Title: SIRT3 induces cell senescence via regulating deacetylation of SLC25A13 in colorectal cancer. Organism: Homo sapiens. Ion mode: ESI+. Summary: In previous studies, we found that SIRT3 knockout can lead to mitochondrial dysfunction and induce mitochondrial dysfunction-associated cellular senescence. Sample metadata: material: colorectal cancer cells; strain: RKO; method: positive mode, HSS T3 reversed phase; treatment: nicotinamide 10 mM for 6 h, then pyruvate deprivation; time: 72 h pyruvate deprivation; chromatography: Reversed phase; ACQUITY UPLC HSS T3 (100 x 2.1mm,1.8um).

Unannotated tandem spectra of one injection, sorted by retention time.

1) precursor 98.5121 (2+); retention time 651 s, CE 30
m/z, intensité
116.9945, 4
100.0758, 8
100.0394, 1
96.8417, 3
87.0044, 2
83.0132, 1
81.0702, 100
81.0336, 1
79.0546, 28
72.0449, 1
71.0607, 1
71.0496, 5
70.0656, 12
70.0292, 1
69.0340, 1
68.0543, 6
57.9352, 3
57.0705, 1
57.0341, 4
55.0549, 13
55.0184, 1
53.0393, 5

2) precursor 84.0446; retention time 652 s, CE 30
m/z, intensité
84.0447, 100
67.0548, 1
56.0501, 21
53.0028, 4

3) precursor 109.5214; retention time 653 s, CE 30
m/z, intensité
106.0147, 2
99.0135, 1
98.0136, 2
97.0097, 19
96.0095, 19
94.0120, 1
90.9480, 1
88.0045, 20
87.0043, 100
86.0067, 4
82.0653, 2
77.9990, 8
74.9977, 1
72.9376, 2
68.9939, 1
67.0547, 3

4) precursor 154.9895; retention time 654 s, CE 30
m/z, intensité
154.9896, 11
133.1038, 17
132.9756, 1
131.9738, 53
128.0887, 3
128.0700, 1
123.0831, 2
115.0937, 1
114.9649, 1
113.9635, 100
111.0437, 1
110.0712, 1
110.0600, 2
109.1011, 2
109.0644, 1
108.9583, 2
105.0730, 48
93.0367, 2
90.9479, 15
87.0626, 2
81.0702, 1
77.0421, 4
72.9375, 42
67.0548, 1
59.0318, 1

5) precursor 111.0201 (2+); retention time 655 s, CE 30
m/z, intensité
156.9900, 2
138.9797, 3
135.9698, 4
133.9742, 14
118.9672, 2
117.9594, 7
116.9719, 8
115.9639, 25
111.0200, 2
109.5153, 2
108.5175, 7
107.0126, 2
106.0147, 10
100.5100, 7
99.5123, 25
98.0073, 25
97.5117, 4
97.0096, 99
95.0124, 2
89.0022, 27
88.5061, 3
88.0045, 100
87.5064, 3
87.0043, 3
78.9992, 4
76.4968, 2
69.0704, 2
55.0548, 2

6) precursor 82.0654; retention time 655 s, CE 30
m/z, intensité
82.0654, 43
55.0549, 100
53.9598, 11
53.0029, 92

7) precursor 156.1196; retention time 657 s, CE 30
m/z, intensité
156.1200, 4
134.1063, 2
133.9742, 25
133.1039, 36
132.9763, 2
131.9739, 2
128.0887, 8
128.0703, 3
123.0833, 3
121.0678, 2
115.9639, 57
115.0935, 2
114.9651, 3
114.0661, 2
113.9635, 3
110.0599, 3
106.0769, 1
106.0723, 2
105.0730, 100
97.0650, 1
93.0369, 4
92.9483, 5
87.0626, 4
77.0421, 10
74.9380, 14
72.9375, 3
69.0704, 1
59.0317, 2

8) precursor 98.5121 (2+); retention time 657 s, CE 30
m/z, intensité
116.9947, 4
100.0759, 7
100.0394, 2
87.0045, 3
83.0130, 2
81.0702, 100
79.0546, 24
72.0448, 2
71.0496, 6
70.3418, 1
70.0656, 16
57.9353, 3
57.0704, 1
57.0341, 5
55.0548, 14
55.0184, 3
53.0392, 4

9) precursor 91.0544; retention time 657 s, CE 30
m/z, intensité
91.0544, 100
89.0023, 1
88.0049, 1
73.0845, 2
65.0391, 15

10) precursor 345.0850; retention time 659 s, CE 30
m/z, intensité
345.0854, 100
301.0959, 1

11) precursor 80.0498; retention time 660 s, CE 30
m/z, intensité
80.0498, 100
78.0089, 1
67.9897, 1
66.0469, 1
65.9941, 1
65.0389, 2
62.9903, 1
55.0550, 1
55.0183, 1
54.0345, 11
54.0061, 3
53.9981, 10
53.0392, 17
53.0028, 55
52.0187, 1

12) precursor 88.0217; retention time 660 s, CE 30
m/z, intensité
88.0218, 100
72.9985, 22
72.0448, 10
71.9906, 2
71.0734, 1
71.0496, 2
71.0132, 4
70.0656, 6
61.0290, 12
61.0112, 2
60.0449, 2
56.0501, 7
55.0549, 3
53.0391, 1

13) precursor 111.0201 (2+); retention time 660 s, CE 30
m/z, intensité
156.9899, 2
138.9800, 3
135.9699, 3
133.9742, 13
118.9670, 2
117.9592, 7
116.9720, 8
115.9639, 25
111.0202, 2
109.5152, 3
108.5175, 7
107.0124, 2
106.0148, 10
100.5099, 5
99.5123, 23
98.0073, 26
97.5120, 4
97.0097, 99
89.0022, 26
88.5065, 3
88.5031, 2
88.0045, 100
87.5055, 2
87.0044, 2
78.9993, 4
76.4967, 3
69.0704, 2
67.4916, 2

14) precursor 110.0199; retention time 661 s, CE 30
m/z, intensité
106.0148, 8
99.0138, 1
97.0097, 86
96.0094, 16
88.0045, 87
87.0043, 100
78.9991, 4
77.9990, 7
74.9979, 1
69.9942, 1
69.0703, 3

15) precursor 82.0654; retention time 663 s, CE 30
m/z, intensité
82.0653, 22
78.9435, 12
55.0548, 100
53.0028, 83

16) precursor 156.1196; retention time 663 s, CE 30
m/z, intensité
156.1200, 3
134.1074, 2
133.9742, 21
133.1039, 33
132.9754, 1
131.9738, 2
128.0887, 8
128.0706, 2
123.0833, 3
121.0681, 2
115.9639, 50
115.0936, 3
114.9653, 2
113.9638, 2
110.0601, 3
106.0770, 2
106.0724, 2
105.0730, 100
97.0650, 1
93.0368, 4
92.9484, 4
87.0627, 5
77.0421, 8
75.0265, 1
74.9379, 11
72.9377, 2
69.0705, 1
59.0317, 2

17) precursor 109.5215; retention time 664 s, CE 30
m/z, intensité
106.0150, 2
99.0133, 1
98.0136, 2
97.0096, 15
96.0094, 18
88.0045, 16
87.0043, 100
86.0066, 5
82.0655, 1
81.0703, 1
77.9990, 7
74.9980, 1
72.9375, 2
67.0548, 4

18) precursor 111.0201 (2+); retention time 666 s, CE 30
m/z, intensité
156.9905, 3
138.9797, 3
135.9696, 3
133.9742, 15
118.9672, 2
117.9593, 7
116.9718, 9
115.9639, 25
111.0203, 2
109.5151, 2
108.5176, 9
107.0127, 2
106.0148, 9
100.5101, 6
99.5123, 21
98.0073, 22
97.5119, 3
97.0097, 92
90.5075, 2
89.0022, 26
88.5063, 2
88.5034, 2
88.0045, 100
87.5056, 2
87.0044, 2
78.9992, 4
69.9942, 1
69.0705, 2

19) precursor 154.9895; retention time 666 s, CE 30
m/z, intensité
154.9896, 11
133.1039, 30
131.9738, 58
128.0887, 7
128.0701, 2
123.0834, 4
121.0677, 2
115.0939, 2
113.9636, 100
111.0442, 2
110.0601, 2
109.1011, 4
108.9581, 3
105.0730, 91
98.9843, 1
95.0857, 3
93.0368, 3
90.9479, 15
87.0627, 5
81.0703, 2
77.0421, 8
73.0765, 5
72.9376, 41
67.0547, 2
59.0319, 2

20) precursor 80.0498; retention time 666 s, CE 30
m/z, intensité
80.0498, 100
67.9898, 3
66.0470, 3
65.0391, 2
62.9903, 1
55.0547, 1
54.0345, 13
54.0062, 2
53.9981, 9
53.0392, 15
53.0029, 49
52.0188, 1

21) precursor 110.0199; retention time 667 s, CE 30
m/z, intensité
110.0200, 2
106.0148, 10
97.0097, 100
96.0095, 16
88.0045, 96
87.0043, 83
78.9990, 4
77.9990, 7
69.9942, 2
69.0703, 1
68.0498, 1

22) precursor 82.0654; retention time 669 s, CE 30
m/z, intensité
82.0654, 21
74.9645, 13
55.0550, 100
53.0027, 79

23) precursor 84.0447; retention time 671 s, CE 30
m/z, intensité
84.0447, 100
67.0546, 1
57.0536, 1
56.0501, 24
53.0028, 4

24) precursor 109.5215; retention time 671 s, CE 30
m/z, intensité
106.0148, 2
99.0136, 2
98.0136, 2
97.0096, 19
96.0094, 15
90.9480, 1
88.0045, 22
87.0043, 100
86.0067, 5
84.0031, 1
82.0655, 2
78.9996, 1
77.9991, 9
74.9981, 2
72.9375, 1
68.9940, 1
67.0548, 2

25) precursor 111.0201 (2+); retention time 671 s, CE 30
m/z, intensité
156.9900, 2
138.9796, 3
135.9694, 3
133.9742, 12
118.9670, 2
117.9593, 6
116.9720, 7
115.9639, 22
111.0203, 3
109.5150, 2
108.5174, 8
107.0124, 2
106.0148, 10
104.0177, 1
100.5101, 5
99.5123, 25
98.0073, 22
97.5117, 4
97.0096, 95
89.0022, 24
88.5064, 2
88.5032, 3
88.0045, 100
87.5049, 2
87.0042, 3
79.9970, 2
78.9992, 5
76.4969, 2

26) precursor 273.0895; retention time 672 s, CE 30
m/z, intensité
273.2573, 1
273.1513, 1
273.0898, 100
273.0278, 1

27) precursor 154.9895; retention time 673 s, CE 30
m/z, intensité
154.9895, 12
133.1039, 29
132.9759, 1
131.9738, 58
128.0886, 8
123.0832, 3
121.0677, 1
115.0934, 2
114.9654, 2
114.0660, 2
113.9636, 100
110.0601, 2
109.1013, 2
108.9583, 3
105.0730, 91
95.0858, 2
93.0369, 4
90.9479, 16
87.0626, 4
81.0702, 1
77.0421, 9
75.0265, 2
73.0764, 2
72.9376, 42
67.0548, 1
62.9902, 1
59.0319, 2

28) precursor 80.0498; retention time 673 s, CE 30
m/z, intensité
80.0498, 100
76.9823, 1
69.9133, 1
67.9897, 1
66.0471, 1
65.9941, 1
65.0392, 3
62.9904, 1
58.0146, 1
55.0545, 1
54.0345, 12
54.0061, 1
53.9981, 9
53.0393, 15
53.0029, 50
51.0236, 1

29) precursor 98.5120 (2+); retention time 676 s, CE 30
m/z, intensité
116.9947, 3
100.0758, 7
100.0393, 2
83.0132, 2
82.0289, 2
81.0702, 100
79.0546, 22
72.0447, 3
71.0609, 1
71.0497, 5
70.0657, 12
69.0339, 1
57.9353, 2
57.0341, 5
55.0549, 14
55.0184, 2
53.0392, 4

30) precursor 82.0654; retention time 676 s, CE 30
m/z, intensité
82.0654, 30
80.0580, 21
69.9007, 15
55.0549, 100
53.0027, 86

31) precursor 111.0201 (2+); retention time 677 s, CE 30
m/z, intensité
156.9901, 2
138.9796, 3
135.9694, 3
133.9742, 12
118.9671, 3
117.9593, 6
116.9719, 8
115.9639, 23
111.0204, 3
109.5153, 2
108.5175, 6
107.0127, 2
106.0148, 10
100.5101, 6
99.5123, 23
98.0073, 25
97.5117, 5
97.0097, 95
90.5073, 2
89.0022, 26
88.5063, 4
88.5036, 2
88.0045, 100
87.5056, 2
87.0042, 3
78.9992, 6
69.0704, 2
67.4916, 1

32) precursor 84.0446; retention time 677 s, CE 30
m/z, intensité
84.0447, 100
67.0547, 2
56.0501, 26
53.0028, 6

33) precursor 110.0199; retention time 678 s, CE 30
m/z, intensité
110.0201, 2
106.0148, 7
99.0139, 2
98.0132, 2
97.0096, 76
96.0095, 17
88.0045, 78
87.0043, 100
78.9990, 4
77.9991, 8
72.9376, 2
69.0703, 1

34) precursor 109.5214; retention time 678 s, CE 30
m/z, intensité
106.0150, 2
99.0140, 1
98.0137, 2
97.0096, 15
96.0094, 16
95.0120, 1
94.0121, 1
88.0045, 14
87.0043, 100
86.0067, 4
82.0654, 1
81.0702, 1
78.9993, 1
77.9990, 8
74.9980, 1
72.9375, 1
68.9939, 1
67.0548, 3

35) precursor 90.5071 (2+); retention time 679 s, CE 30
m/z, intensité
154.5081, 1
141.9516, 1
133.9747, 2
115.9639, 7
113.1178, 1
97.0096, 5
89.0026, 1
88.0043, 2
73.0846, 5
72.0812, 100
72.0448, 7
71.0354, 1
71.0316, 2
70.0655, 5
65.0390, 21
57.5210, 1

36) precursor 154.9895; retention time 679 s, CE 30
m/z, intensité
154.9897, 11
133.1040, 23
132.9759, 1
131.9739, 57
128.0888, 5
123.0832, 2
121.0677, 1
115.0935, 2
113.9636, 100
110.0598, 2
109.1010, 3
108.9582, 2
105.0731, 74
95.0858, 1
93.0369, 2
90.9479, 15
87.0628, 3
81.0704, 2
77.0421, 7
75.0268, 1
72.9376, 43
59.0320, 2

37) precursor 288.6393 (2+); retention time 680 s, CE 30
m/z, intensité
355.1914, 28
337.1814, 22
335.1656, 13
330.0381, 16
312.0281, 30
288.6396, 100
271.2406, 18
256.0016, 47
252.9545, 13
240.0984, 94
184.0727, 36
181.0250, 12
165.5231, 12
156.5177, 13
135.1164, 13
124.9993, 10
121.1010, 14
109.1012, 12
104.1070, 26
97.1013, 13
95.0857, 21
86.0967, 23
83.0858, 18
81.0702, 18
69.0704, 19
67.0547, 15
57.0705, 11
55.0548, 10

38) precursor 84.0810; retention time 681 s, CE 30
m/z, intensité
84.0812, 24
68.9377, 26
56.0501, 100
53.0028, 28

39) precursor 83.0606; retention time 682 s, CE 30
m/z, intensité
83.0607, 14
57.0434, 7
56.0501, 100
53.0027, 7

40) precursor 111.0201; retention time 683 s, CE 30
m/z, intensité
111.0202, 2
107.0125, 2
106.0148, 9
98.0073, 25
97.0097, 90
89.0022, 23
88.0045, 100
87.0042, 4
78.9991, 4
69.0703, 2

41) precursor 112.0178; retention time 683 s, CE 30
m/z, intensité
112.0176, 3
107.0126, 10
101.0113, 2
100.0138, 2
99.0060, 10
98.0073, 100
97.0096, 8
96.0082, 10
95.0242, 2
90.0009, 9
89.0022, 95
88.0045, 9
84.0453, 1
79.9968, 5
70.0292, 16
67.0546, 1

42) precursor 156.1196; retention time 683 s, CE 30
m/z, intensité
156.1197, 4
134.1059, 2
133.9742, 14
133.1039, 35
132.9757, 1
131.9738, 2
128.0887, 9
128.0704, 2
123.0833, 3
121.0679, 2
115.9639, 34
115.0934, 2
114.9661, 2
113.9635, 2
110.0601, 2
106.0768, 1
106.0722, 2
105.0730, 100
93.0368, 5
92.9482, 3
87.0626, 5
77.0421, 8
75.0264, 2
74.9379, 8
72.9375, 2
59.0317, 2

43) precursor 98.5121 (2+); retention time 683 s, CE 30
m/z, intensité
116.9946, 2
100.0758, 7
100.0389, 1
96.8451, 2
96.8384, 5
87.0045, 1
83.0131, 3
82.0291, 2
81.0702, 100
79.0546, 25
72.0447, 3
71.0608, 3
71.0498, 5
70.0656, 16
69.0339, 2
57.9353, 2
57.0704, 2
57.0341, 5
56.0500, 2
55.0549, 13
55.0184, 2
53.0392, 4

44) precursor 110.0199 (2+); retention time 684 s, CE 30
m/z, intensité
154.9898, 2
138.9797, 1
133.9743, 9
131.9738, 15
116.9714, 4
115.9639, 15
113.9635, 26
112.9666, 2
110.0200, 2
108.5174, 6
106.0150, 4
99.5123, 14
98.5121, 18
97.0096, 52
96.8417, 3
96.0095, 18
88.0045, 62
87.5055, 4
87.0043, 100
86.5058, 6
78.9994, 2
77.9990, 9
69.0703, 1
67.7290, 5
66.4914, 2

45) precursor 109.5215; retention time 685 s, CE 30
m/z, intensité
99.0136, 1
98.0137, 1
97.0096, 9
96.0095, 17
94.0121, 1
90.9480, 1
88.0044, 10
87.0043, 100
86.0067, 4
77.9990, 7
72.9374, 1
67.0547, 2

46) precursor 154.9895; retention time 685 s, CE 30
m/z, intensité
154.9896, 11
133.1039, 19
131.9738, 52
128.0886, 5
123.0834, 2
115.0936, 1
114.9648, 2
113.9635, 100
110.0598, 1
109.1012, 1
108.9580, 2
105.0730, 60
93.0369, 3
90.9479, 14
87.0626, 3
77.0421, 5
72.9375, 43
59.0318, 2

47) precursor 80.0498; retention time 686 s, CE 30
m/z, intensité
80.0498, 100
78.0090, 1
73.0601, 1
67.9897, 1
66.0470, 1
65.9939, 1
65.0391, 2
62.9904, 1
55.0547, 1
54.0345, 14
54.0061, 2
53.9981, 9
53.0392, 15
53.0029, 52
52.0187, 1

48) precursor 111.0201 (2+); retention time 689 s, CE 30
m/z, intensité
156.9907, 2
138.9798, 4
135.9699, 4
133.9742, 13
118.9676, 2
117.9594, 6
116.9720, 7
115.9639, 26
111.0203, 2
109.5152, 2
108.5175, 7
106.0148, 10
100.5101, 6
99.5123, 26
98.0073, 24
97.5117, 5
97.0097, 95
90.5070, 2
89.0022, 22
88.5069, 2
88.5034, 4
88.0045, 100
87.5058, 5
87.0043, 4
79.9971, 2
78.9991, 4
76.4968, 2
69.0704, 2

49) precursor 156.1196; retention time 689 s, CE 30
m/z, intensité
156.1198, 5
134.1074, 1
133.9742, 8
133.1039, 35
131.9739, 1
128.0887, 9
128.0700, 1
123.0835, 3
121.0678, 2
115.9639, 21
115.0935, 2
114.9661, 1
113.9635, 2
110.0598, 1
106.0769, 1
106.0725, 2
105.0731, 100
93.0368, 4
92.9482, 2
87.0626, 4
77.0421, 8
75.0265, 1
74.9379, 5
72.9376, 1
62.9902, 1
59.0317, 2

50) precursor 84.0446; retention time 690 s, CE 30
m/z, intensité
84.0447, 100
67.0548, 1
57.0707, 1
56.0501, 24
53.0029, 5

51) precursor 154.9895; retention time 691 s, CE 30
m/z, intensité
154.9896, 11
133.1039, 35
131.9738, 54
128.0887, 8
123.0833, 3
121.0677, 2
115.0934, 2
114.9660, 2
113.9635, 98
110.0598, 1
109.1008, 2
108.9583, 2
105.0730, 100
93.0368, 4
90.9479, 14
87.0627, 5
81.0703, 2
77.0421, 7
75.0264, 2
72.9376, 43
62.9902, 1
59.0319, 2
